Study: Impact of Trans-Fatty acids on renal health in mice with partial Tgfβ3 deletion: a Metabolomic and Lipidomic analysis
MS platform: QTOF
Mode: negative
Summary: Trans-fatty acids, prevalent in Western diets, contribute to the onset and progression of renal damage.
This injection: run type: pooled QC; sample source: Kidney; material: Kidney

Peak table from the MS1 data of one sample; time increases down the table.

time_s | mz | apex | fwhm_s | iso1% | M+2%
1480 | 180.907 | 1.6e3 | 8 | - | -
1480 | 117.935 | 1.0e3 | 18 | - | -
1480 | 336.875 | 9.1e2 | 23 | - | -
1481 | 123.006 | 9.5e2 | 22 | - | -
1482 | 160.976 | 2.3e3 | 36 | - | -
1482 | 93.918 | 1.2e3 | 10 | - | -
1482 | 597.855 | 9.4e2 | 66 | - | -
1483 | 204.956 | 1.5e3 | 11 | - | -
1483 | 188.932 | 9.4e2 | 7 | - | -
1484 | 322.889 | 1.3e3 | 11 | - | -
1484 | 217.953 | 9.3e2 | 95 | - | -
1485 | 129.936 | 1.0e3 | 11 | - | -
1485 | 254.930 | 9.6e2 | 19 | - | -
1485 | 219.965 | 9.5e2 | 13 | - | -
1485 | 146.986 | 9.2e2 | 18 | - | -
1485 | 365.888 | 9.2e2 | 12 | - | -
1486 | 176.909 | 1.5e3 | 259 | - | -
1486 | 306.916 | 1.0e3 | 70 | - | -
1487 | 458.002 | 1.1e3 | 12 | - | -
1489 | 330.897 | 1.3e3 | 106 | - | -
1489 | 143.937 | 1.1e3 | 9 | - | -
1489 | 270.979 | 9.9e2 | 44 | - | -
1489 | 171.947 | 8.9e2 | 9 | - | -
1490 | 309.861 | 1.1e3 | 35 | - | -
1490 | 118.943 | 1.0e3 | 17 | - | -
1491 | 202.940 | 2.1e3 | 83 | - | -
1491 | 1001.801 | 1.4e3 | 19 | 56 | -
1492 | 776.960 | 1.0e3 | 237 | - | -
1493 | 165.938 | 1.0e3 | 41 | - | -
1493 | 304.983 | 1.0e3 | 33 | - | -
1493 | 137.905 | 9.8e2 | 24 | - | -
1493 | 147.011 | 9.8e2 | 105 | - | -
1493 | 92.902 | 9.6e2 | 31 | - | -
1494 | 93.919 | 1.2e3 | 15 | - | -
1494 | 96.940 | 9.5e2 | 11 | - | -
1495 | 91.922 | 3.0e3 | 14 | - | -
1495 | 180.900 | 2.2e3 | 15 | - | -
1495 | 291.884 | 9.0e2 | 15 | - | -
1496 | 393.894 | 2.8e3 | 383 | - | -
1496 | 324.887 | 1.2e3 | 125 | - | -
